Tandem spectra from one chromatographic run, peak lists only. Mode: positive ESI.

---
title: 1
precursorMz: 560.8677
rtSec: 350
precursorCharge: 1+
MZ: [158.918, 424.910, 446.972, 449.137, 466.864, 487.839, 489.131, 500.821, 513.104, 515.293, 516.314, 517.207, 519.752, 525.274, 530.050, 531.273, 539.248, 542.333, 543.396, 544.290, 551.670, 552.487]
y: [100, 17, 35, 5, 18, 6, 10, 11, 8, 8, 11, 12, 14, 16, 7, 15, 5, 16, 89, 23, 10, 14]

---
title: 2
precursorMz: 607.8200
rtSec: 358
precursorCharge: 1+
MZ: [493.987, 589.480, 590.746, 591.441]
y: [6, 9, 100, 23]

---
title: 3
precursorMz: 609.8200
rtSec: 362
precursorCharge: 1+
MZ: [149.044, 167.054, 221.082, 239.093, 281.049, 285.007, 299.060, 344.974, 355.067, 400.981, 415.033, 418.991]
y: [13, 4, 24, 14, 12, 33, 20, 6, 100, 8, 8, 7]

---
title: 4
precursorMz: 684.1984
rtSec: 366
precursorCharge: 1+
MZ: [91.057, 149.044, 167.054, 221.083, 225.041, 239.093, 266.099, 266.925, 281.050, 285.007, 299.059, 324.984, 326.872, 341.015, 355.067, 359.025, 400.980, 418.991, 438.869, 512.242, 659.552, 675.202]
y: [12, 40, 10, 33, 35, 19, 5, 6, 12, 37, 12, 10, 6, 45, 21, 100, 10, 9, 13, 5, 5, 5]

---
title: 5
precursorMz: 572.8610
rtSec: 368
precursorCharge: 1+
MZ: [387.306, 403.113, 437.055, 459.025, 467.269, 474.526, 478.840, 491.282, 512.907, 528.638, 529.300, 532.018, 536.132, 537.244, 538.203, 542.930, 549.926, 554.461, 555.266, 555.974, 564.081, 564.886]
y: [12, 8, 10, 37, 10, 10, 29, 8, 12, 11, 15, 17, 14, 29, 11, 23, 13, 73, 100, 67, 29, 19]

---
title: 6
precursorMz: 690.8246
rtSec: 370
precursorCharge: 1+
MZ: [158.955, 377.029, 380.163, 467.268, 479.161, 505.318, 506.389, 554.940, 577.074, 596.847, 601.330, 628.222, 646.438, 647.352, 653.472, 655.379, 661.245, 668.032, 672.522, 673.274, 674.288, 682.253]
y: [12, 7, 5, 10, 5, 16, 7, 26, 29, 100, 5, 15, 15, 20, 6, 19, 10, 6, 59, 85, 12, 8]

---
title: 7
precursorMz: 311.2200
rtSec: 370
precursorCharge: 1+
MZ: [151.071, 165.087, 195.097, 197.113, 209.113, 211.129, 215.888, 223.128, 233.149, 233.897, 235.892, 241.139, 265.060, 265.175, 294.204]
y: [49, 71, 86, 37, 18, 4, 4, 5, 11, 6, 4, 100, 6, 5, 32]

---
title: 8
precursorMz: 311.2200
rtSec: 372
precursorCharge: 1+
MZ: [133.086, 147.106, 151.131, 165.019, 177.066, 191.109, 195.053, 197.139, 209.115, 235.136, 237.170, 241.089, 251.110, 253.252, 255.153, 265.234, 269.973, 275.211, 279.245, 281.183, 293.107, 294.120]
y: [6, 5, 5, 5, 6, 5, 11, 12, 7, 6, 6, 100, 11, 4, 5, 7, 5, 10, 7, 6, 72, 26]

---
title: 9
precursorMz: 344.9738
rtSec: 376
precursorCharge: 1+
MZ: [250.980, 285.099, 326.081, 327.100, 328.174, 329.022]
y: [9, 5, 11, 100, 19, 10]

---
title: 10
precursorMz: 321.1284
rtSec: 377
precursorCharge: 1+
MZ: [147.080, 197.131, 203.134, 207.005, 227.056, 233.162, 251.096, 258.197, 260.876, 263.056, 275.156, 277.048, 279.213, 285.253, 286.146, 291.318, 292.046, 293.159, 302.337, 303.159, 304.064, 311.986]
y: [4, 6, 5, 6, 5, 5, 21, 6, 8, 5, 19, 11, 4, 5, 5, 10, 5, 6, 28, 100, 31, 10]

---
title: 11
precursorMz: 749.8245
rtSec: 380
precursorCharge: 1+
MZ: [454.268, 457.513, 465.256, 469.189, 524.175, 565.411, 617.406, 635.447, 636.237, 651.461, 662.492, 678.384, 689.272, 691.587, 708.860, 713.832, 726.868, 727.929, 731.386, 732.476, 733.431, 741.559]
y: [8, 6, 5, 5, 4, 5, 6, 8, 22, 6, 7, 5, 6, 4, 26, 9, 12, 5, 33, 100, 4, 5]

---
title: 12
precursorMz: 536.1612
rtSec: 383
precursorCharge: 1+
MZ: [149.044, 167.054, 221.082, 223.062, 239.093, 281.049, 299.059, 341.015, 344.973, 359.026, 395.855, 415.033, 520.914]
y: [44, 14, 9, 10, 5, 61, 100, 8, 25, 14, 5, 34, 10]

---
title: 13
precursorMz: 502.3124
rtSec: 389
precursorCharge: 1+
MZ: [361.299, 388.157, 389.066, 407.869, 409.109, 415.170, 442.296, 458.407, 459.217, 460.200, 460.872, 461.841, 467.213, 472.236, 478.652, 479.987, 484.174, 485.165, 486.091, 492.523, 493.757, 494.367]
y: [40, 6, 8, 11, 6, 12, 7, 9, 6, 6, 49, 48, 11, 7, 8, 6, 54, 100, 11, 7, 39, 11]

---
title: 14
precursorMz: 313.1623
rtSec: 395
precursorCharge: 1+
MZ: [195.121, 255.132, 295.068]
y: [100, 19, 33]

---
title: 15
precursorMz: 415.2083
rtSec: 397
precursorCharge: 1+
MZ: [119.042, 126.965, 132.986, 277.063, 279.110, 295.075, 397.122, 398.030]
y: [100, 7, 6, 7, 4, 29, 13, 4]

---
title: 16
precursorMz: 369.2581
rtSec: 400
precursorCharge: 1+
MZ: [165.024, 195.005, 209.030, 241.099, 247.100, 255.119, 271.173, 277.140, 281.027, 299.124, 323.187, 327.083, 351.103, 352.096]
y: [21, 21, 25, 6, 8, 95, 7, 10, 6, 100, 8, 7, 24, 6]

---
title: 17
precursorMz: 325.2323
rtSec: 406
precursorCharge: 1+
MZ: [165.054, 209.050, 211.081, 255.104, 279.165, 307.105]
y: [7, 8, 37, 100, 6, 12]

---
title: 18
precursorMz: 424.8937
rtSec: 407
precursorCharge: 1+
MZ: [158.934, 309.108, 311.092, 330.959, 383.899, 389.252, 395.145, 406.203, 407.151, 408.030, 415.973]
y: [100, 5, 7, 6, 7, 7, 7, 29, 67, 15, 8]

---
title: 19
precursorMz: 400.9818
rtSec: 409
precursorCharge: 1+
MZ: [195.129, 287.093, 299.045, 300.117, 301.143, 303.168, 311.323, 327.191, 329.147, 331.263, 341.033, 355.190, 359.884, 365.242, 371.262, 373.243, 382.353, 383.163, 384.057, 386.025, 391.974, 392.754]
y: [9, 9, 7, 13, 11, 11, 6, 10, 6, 5, 7, 10, 6, 9, 31, 6, 15, 100, 40, 26, 9, 14]

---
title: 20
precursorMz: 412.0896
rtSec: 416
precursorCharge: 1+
MZ: [227.239, 298.098, 323.219, 330.010, 337.325, 350.324, 352.139, 356.131, 366.243, 367.348, 368.242, 369.156, 370.366, 371.098, 377.086, 380.186, 384.148, 393.374, 394.203, 395.162, 402.947, 403.838]
y: [6, 15, 26, 16, 6, 5, 10, 6, 10, 8, 12, 5, 6, 5, 27, 8, 7, 14, 100, 75, 14, 13]

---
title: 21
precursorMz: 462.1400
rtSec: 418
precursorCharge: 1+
MZ: [367.897, 418.298, 420.758, 427.066, 432.287, 443.399, 444.227, 445.106, 453.552]
y: [11, 4, 10, 30, 9, 4, 76, 100, 10]

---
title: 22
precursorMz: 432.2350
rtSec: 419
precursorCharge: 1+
MZ: [208.967, 210.961, 318.011, 318.876, 319.896, 320.857, 321.927, 322.878, 339.105, 342.984, 344.089, 388.239, 391.065, 396.355, 397.163, 402.194, 414.138, 415.191, 423.397]
y: [6, 10, 5, 17, 6, 87, 17, 55, 10, 9, 12, 4, 6, 4, 8, 11, 60, 100, 9]

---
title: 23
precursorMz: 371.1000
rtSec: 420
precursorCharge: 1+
MZ: [91.057, 109.101, 133.085, 149.044, 151.072, 163.072, 165.087, 166.080, 166.092, 195.098, 196.102, 215.173, 221.149, 231.131, 233.149, 248.167, 255.155, 256.158, 285.007, 301.116, 353.168, 355.068]
y: [10, 9, 13, 7, 17, 12, 98, 9, 33, 33, 14, 7, 15, 8, 32, 7, 16, 32, 100, 50, 14, 36]

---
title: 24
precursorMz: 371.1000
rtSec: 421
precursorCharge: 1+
MZ: [241.093, 259.130, 301.077, 353.178, 354.276, 355.049, 362.194]
y: [4, 11, 8, 27, 9, 100, 5]

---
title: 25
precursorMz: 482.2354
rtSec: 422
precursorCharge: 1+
MZ: [309.121, 313.069, 331.079, 429.167, 440.933, 441.903, 445.987, 447.173, 464.072, 465.135, 473.125, 473.780]
y: [9, 5, 7, 6, 8, 4, 12, 34, 100, 80, 5, 5]

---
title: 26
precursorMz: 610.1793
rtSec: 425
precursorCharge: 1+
MZ: [91.057, 149.044, 221.082, 239.093, 281.049, 285.007, 299.059, 344.974, 355.067, 400.982, 415.033, 418.992, 425.324]
y: [5, 12, 25, 12, 11, 32, 19, 4, 100, 11, 8, 8, 7]

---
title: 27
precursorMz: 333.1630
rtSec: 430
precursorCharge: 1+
MZ: [196.091, 213.045, 273.141, 287.091, 291.171, 297.093, 305.150, 314.272, 315.110, 316.075, 333.165]
y: [18, 29, 4, 7, 4, 7, 4, 4, 39, 100, 5]

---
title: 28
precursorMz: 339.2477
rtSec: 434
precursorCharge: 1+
MZ: [165.149, 209.053, 211.069, 225.051, 233.130, 240.266, 251.158, 253.024, 265.247, 267.081, 268.244, 269.131, 279.186, 283.112, 293.179, 295.107, 303.258, 304.253, 311.185, 321.142, 322.193, 323.127]
y: [7, 5, 40, 18, 7, 5, 7, 5, 9, 7, 7, 86, 15, 5, 22, 6, 21, 15, 5, 100, 42, 6]

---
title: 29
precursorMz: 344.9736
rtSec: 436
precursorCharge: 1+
MZ: [99.043, 109.100, 155.105, 173.079, 174.896, 268.883, 268.975, 269.975, 275.120, 285.006, 286.893, 288.288, 309.060, 309.142, 309.203, 313.216, 317.096, 326.070, 327.071, 327.153, 327.230, 344.973]
y: [6, 8, 5, 5, 5, 8, 9, 8, 8, 6, 10, 19, 8, 5, 8, 5, 7, 47, 100, 6, 10, 15]

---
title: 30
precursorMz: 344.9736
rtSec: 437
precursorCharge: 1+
MZ: [285.124, 299.125, 315.031, 326.142, 327.104, 328.138, 329.002]
y: [7, 6, 6, 18, 100, 21, 10]

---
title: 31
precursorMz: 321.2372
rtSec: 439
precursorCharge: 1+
MZ: [221.085, 251.104, 291.190, 303.134, 304.020]
y: [5, 100, 11, 19, 7]

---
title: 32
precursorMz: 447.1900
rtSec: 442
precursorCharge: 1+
MZ: [119.085, 120.088, 121.092, 133.064, 134.067, 135.079, 149.059, 150.062, 151.074, 158.963, 233.150, 343.012, 361.024]
y: [100, 44, 12, 34, 11, 5, 43, 23, 11, 5, 6, 5, 7]

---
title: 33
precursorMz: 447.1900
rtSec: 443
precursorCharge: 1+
MZ: [119.013, 120.011, 121.097, 132.951, 174.887, 279.038, 281.088, 297.265, 327.057, 332.982, 371.171, 387.185, 401.232, 403.243, 411.141, 412.163, 417.101, 429.198, 430.200, 431.086, 438.110, 438.873]
y: [41, 24, 6, 6, 8, 7, 5, 5, 8, 6, 4, 5, 7, 10, 7, 5, 17, 100, 21, 73, 8, 6]

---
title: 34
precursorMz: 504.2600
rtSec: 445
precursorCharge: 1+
MZ: [427.150, 431.129, 444.137, 445.179, 462.819, 469.213, 486.222, 487.185, 495.496]
y: [8, 5, 5, 100, 5, 20, 25, 25, 7]

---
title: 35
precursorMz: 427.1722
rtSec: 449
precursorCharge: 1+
MZ: [119.039, 128.977, 130.970, 132.997, 147.036, 149.068, 237.103, 263.132, 277.067, 279.082, 281.070, 293.062, 313.153, 321.008, 333.070, 337.221, 338.255, 356.173, 383.152, 409.165, 410.103, 418.325]
y: [14, 8, 31, 24, 12, 15, 12, 48, 19, 18, 32, 16, 8, 6, 19, 17, 11, 6, 13, 100, 10, 9]

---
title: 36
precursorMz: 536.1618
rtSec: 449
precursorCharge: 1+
MZ: [91.057, 149.044, 167.054, 221.083, 223.062, 225.041, 239.093, 281.049, 299.060, 326.963, 341.015, 344.974, 359.026, 415.033, 460.948, 520.914]
y: [4, 58, 19, 11, 8, 7, 6, 67, 100, 4, 7, 36, 13, 13, 5, 25]

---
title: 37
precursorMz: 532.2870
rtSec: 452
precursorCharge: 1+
MZ: [391.457, 445.050, 472.229, 479.125, 486.266, 488.372, 489.405, 490.946, 491.866, 496.394, 497.242, 501.299, 502.217, 503.099, 504.198, 505.150, 513.507, 514.258, 515.160, 515.905, 522.657, 523.441]
y: [13, 41, 18, 9, 12, 16, 10, 15, 11, 8, 25, 16, 48, 12, 16, 9, 9, 100, 87, 16, 16, 52]

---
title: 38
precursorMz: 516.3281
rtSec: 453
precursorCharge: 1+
MZ: [373.258, 375.276, 403.101, 415.150, 430.806, 455.067, 456.130, 460.368, 470.255, 472.348, 473.271, 474.823, 475.828, 480.070, 481.191, 486.260, 488.308, 498.196, 499.186, 499.978, 507.109, 508.034]
y: [8, 8, 6, 6, 6, 8, 13, 16, 6, 7, 6, 41, 9, 6, 26, 16, 7, 83, 100, 11, 13, 12]

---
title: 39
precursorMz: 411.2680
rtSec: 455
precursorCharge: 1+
MZ: [133.031, 185.009, 243.059, 261.154, 265.099, 267.087, 297.113, 317.133, 351.076, 355.165, 365.172, 367.207, 368.922, 370.131, 375.248, 376.274, 383.239, 393.150, 394.092]
y: [13, 10, 7, 8, 20, 11, 11, 5, 6, 6, 59, 11, 14, 8, 5, 6, 10, 100, 30]

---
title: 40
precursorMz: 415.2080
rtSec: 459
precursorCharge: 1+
MZ: [119.044, 126.961, 133.046, 277.052, 279.082, 295.054, 397.184, 398.177]
y: [100, 7, 5, 9, 5, 27, 20, 5]

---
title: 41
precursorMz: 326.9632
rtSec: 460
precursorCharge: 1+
MZ: [133.027, 174.981, 177.135, 211.186, 233.113, 239.143, 251.043, 253.174, 255.138, 256.137, 267.186, 269.213, 271.120, 281.160, 283.187, 285.174, 291.249, 297.145, 299.094, 308.355, 309.140, 310.196]
y: [8, 5, 6, 5, 10, 5, 72, 5, 5, 9, 7, 14, 6, 23, 6, 4, 6, 4, 4, 13, 100, 12]

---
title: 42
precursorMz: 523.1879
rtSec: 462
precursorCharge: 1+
MZ: [425.167, 443.119, 463.063, 467.108, 479.183, 481.705, 488.116, 493.167, 504.448, 505.144, 506.132, 506.911, 514.071, 514.980]
y: [6, 28, 5, 14, 7, 5, 25, 11, 17, 70, 100, 5, 8, 4]

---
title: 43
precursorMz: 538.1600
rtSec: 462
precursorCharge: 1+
MZ: [149.043, 151.041, 167.054, 221.082, 223.062, 281.049, 282.050, 283.046, 299.060, 300.059, 301.057, 344.974, 345.975, 346.970, 361.022, 417.031, 460.947, 462.925, 478.956, 520.021, 521.913, 522.911]
y: [58, 17, 19, 9, 10, 44, 23, 51, 75, 32, 77, 10, 10, 29, 11, 50, 100, 14, 27, 39, 74, 61]

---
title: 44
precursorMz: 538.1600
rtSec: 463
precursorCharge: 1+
MZ: [281.068, 283.092, 477.956, 496.761, 505.090, 519.499, 520.158, 521.131, 521.968, 528.884]
y: [8, 9, 6, 7, 25, 9, 39, 100, 5, 6]

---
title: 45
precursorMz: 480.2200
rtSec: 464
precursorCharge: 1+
MZ: [119.085, 120.088, 286.891, 339.287, 380.882, 402.960, 404.939, 420.967, 426.996, 444.023, 461.945, 462.033]
y: [20, 11, 5, 9, 8, 100, 30, 20, 14, 57, 10, 63]

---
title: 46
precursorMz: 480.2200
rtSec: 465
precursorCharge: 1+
MZ: [339.285, 420.203, 438.937, 445.239, 450.119, 462.048, 463.126, 471.222]
y: [12, 4, 7, 8, 4, 100, 54, 5]

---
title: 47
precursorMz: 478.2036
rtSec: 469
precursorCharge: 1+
MZ: [162.992, 293.113, 313.152, 337.278, 341.354, 344.092, 364.073, 383.838, 418.165, 422.224, 425.233, 434.277, 436.821, 443.244, 447.178, 448.165, 454.935, 460.134, 461.177, 461.938, 468.965, 469.864]
y: [5, 11, 4, 6, 6, 7, 5, 5, 8, 6, 5, 6, 35, 46, 15, 19, 6, 100, 84, 10, 14, 6]

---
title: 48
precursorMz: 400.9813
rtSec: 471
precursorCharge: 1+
MZ: [119.048, 151.072, 151.146, 163.072, 195.136, 196.140, 221.150, 233.149, 234.152, 251.161, 281.172, 282.176, 283.262, 285.120, 287.136, 311.292, 331.163, 344.975, 371.214, 382.138, 382.221, 400.981]
y: [1, 1, 1, 1, 8, 1, 1, 6, 1, 1, 7, 1, 1, 1, 3, 1, 1, 1, 1, 1, 1, 100]

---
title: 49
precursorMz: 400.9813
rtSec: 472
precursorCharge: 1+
MZ: [195.092, 265.066, 281.148, 282.130, 283.212, 287.130, 299.231, 300.246, 301.193, 319.082, 327.149, 331.106, 355.260, 365.273, 371.176, 373.158, 382.248, 383.178, 384.165, 385.941, 391.796, 392.719]
y: [9, 20, 25, 7, 6, 12, 6, 6, 6, 8, 5, 13, 13, 12, 17, 8, 29, 100, 14, 19, 7, 7]

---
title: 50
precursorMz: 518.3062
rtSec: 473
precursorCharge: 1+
MZ: [239.204, 377.191, 431.208, 442.171, 445.205, 455.212, 458.429, 462.122, 472.407, 473.285, 475.356, 476.900, 477.963, 482.300, 483.212, 488.285, 496.111, 500.176, 501.228, 507.113, 509.137, 509.959]
y: [8, 36, 15, 23, 17, 9, 7, 9, 9, 6, 6, 9, 15, 7, 29, 24, 6, 92, 100, 18, 20, 16]

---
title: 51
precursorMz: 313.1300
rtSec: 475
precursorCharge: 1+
MZ: [148.989, 195.098, 205.065, 237.121, 239.224, 253.077, 257.102, 267.156, 271.135, 277.087, 285.143, 295.075, 296.087]
y: [33, 12, 4, 4, 5, 9, 9, 8, 4, 11, 5, 100, 6]

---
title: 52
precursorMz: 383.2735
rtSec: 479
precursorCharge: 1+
MZ: [165.074, 209.087, 247.159, 269.144, 269.765, 313.155, 337.216, 365.176]
y: [30, 26, 13, 100, 7, 53, 6, 7]

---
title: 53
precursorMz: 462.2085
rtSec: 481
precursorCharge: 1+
MZ: [380.047, 427.265, 431.160, 444.188, 445.170, 453.297]
y: [11, 4, 18, 31, 100, 6]

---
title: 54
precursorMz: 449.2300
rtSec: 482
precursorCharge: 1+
MZ: [315.059, 379.174, 389.036, 393.087, 403.249, 413.272, 414.198, 419.166, 431.190, 432.182, 433.056, 440.104]
y: [18, 5, 10, 65, 6, 5, 7, 11, 51, 100, 11, 9]

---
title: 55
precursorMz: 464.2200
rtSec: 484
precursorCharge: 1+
MZ: [119.085, 126.021, 129.055, 133.084, 133.877, 144.062, 178.119, 178.991, 201.161, 210.134, 215.177, 226.180, 255.099, 270.204, 320.952, 339.267, 343.075, 386.043, 404.932, 404.974, 406.923, 445.997]
y: [31, 35, 30, 48, 19, 20, 20, 21, 22, 21, 25, 62, 20, 68, 20, 48, 38, 21, 100, 35, 24, 71]

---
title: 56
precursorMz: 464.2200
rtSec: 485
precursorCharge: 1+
MZ: [270.203, 309.108, 339.261, 382.172, 403.908, 408.325, 418.161, 423.014, 428.349, 429.147, 432.323, 446.144, 447.133, 454.905, 455.767]
y: [19, 4, 17, 6, 11, 5, 7, 4, 5, 31, 7, 69, 100, 10, 8]

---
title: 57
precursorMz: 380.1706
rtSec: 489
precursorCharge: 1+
MZ: [107.048, 167.068, 179.156, 180.979, 188.241, 198.964, 198.987, 233.148, 242.954, 249.153, 255.024, 265.174, 266.182, 299.015, 309.200, 310.205, 333.234, 362.107, 380.173]
y: [14, 12, 12, 43, 9, 21, 19, 20, 21, 10, 17, 85, 13, 100, 78, 22, 11, 10, 12]

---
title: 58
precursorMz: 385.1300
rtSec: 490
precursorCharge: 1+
MZ: [165.087, 166.080, 166.091, 202.961, 209.113, 210.117, 220.971, 247.165, 248.168, 263.043, 269.170, 270.173, 314.199, 338.235]
y: [100, 8, 44, 6, 13, 9, 14, 5, 8, 5, 22, 38, 5, 5]

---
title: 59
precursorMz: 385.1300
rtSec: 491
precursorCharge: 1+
MZ: [220.960, 269.163, 270.167, 303.034, 314.151, 367.190]
y: [11, 7, 12, 100, 8, 7]

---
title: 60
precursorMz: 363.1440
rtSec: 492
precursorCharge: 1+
MZ: [121.028, 139.072, 151.072, 191.106, 233.150, 249.143, 251.045, 269.081, 281.171, 293.085, 293.138, 293.170, 307.107, 317.206, 326.962, 344.974, 345.104, 345.142, 347.149]
y: [5, 4, 16, 6, 20, 10, 100, 4, 9, 7, 7, 10, 86, 12, 12, 76, 7, 8, 9]

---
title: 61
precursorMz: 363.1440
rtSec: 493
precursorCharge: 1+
MZ: [247.065, 249.167, 251.053, 265.193, 269.116, 281.119, 293.109, 307.054, 317.171, 319.230, 327.038, 331.190, 333.206, 335.148, 345.113, 346.102, 353.999]
y: [23, 4, 5, 5, 5, 6, 10, 86, 16, 8, 36, 5, 4, 7, 100, 17, 6]

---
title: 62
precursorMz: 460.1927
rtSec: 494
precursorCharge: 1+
MZ: [119.040, 377.969, 380.005, 397.174, 414.140, 415.150, 425.214, 442.184, 443.144, 450.920]
y: [5, 34, 12, 8, 30, 7, 4, 30, 100, 4]

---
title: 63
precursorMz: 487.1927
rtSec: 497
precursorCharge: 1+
MZ: [119.019, 251.134, 367.181, 441.252, 443.284, 469.215, 470.230]
y: [100, 5, 4, 4, 5, 32, 7]

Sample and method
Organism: Homo sapiens
Mass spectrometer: LTQ Orbitrap Velos
Study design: Lipidomics of human 2B4 cells mock-infected or infected with icSARS-CoV or the icSARS-CoV delta ORF6 mutant at MOI 5. Cells were harvested over a time course from 0 to 72 h post-infection, with replicates per group.
Preparation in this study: Lipids extracted from infected cells; LC-MS on LTQ Orbitrap Velos in positive ionization mode.
Run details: strain: 2B4; material: cells; treatment: icSARS-CoV delta ORF6 mutant infection; time: 12 h post-infection; dose: MOI 5; method: lipidomics, positive ionization, LTQ Orbitrap Velos
Dataset: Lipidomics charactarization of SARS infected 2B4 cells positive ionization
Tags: proteomics
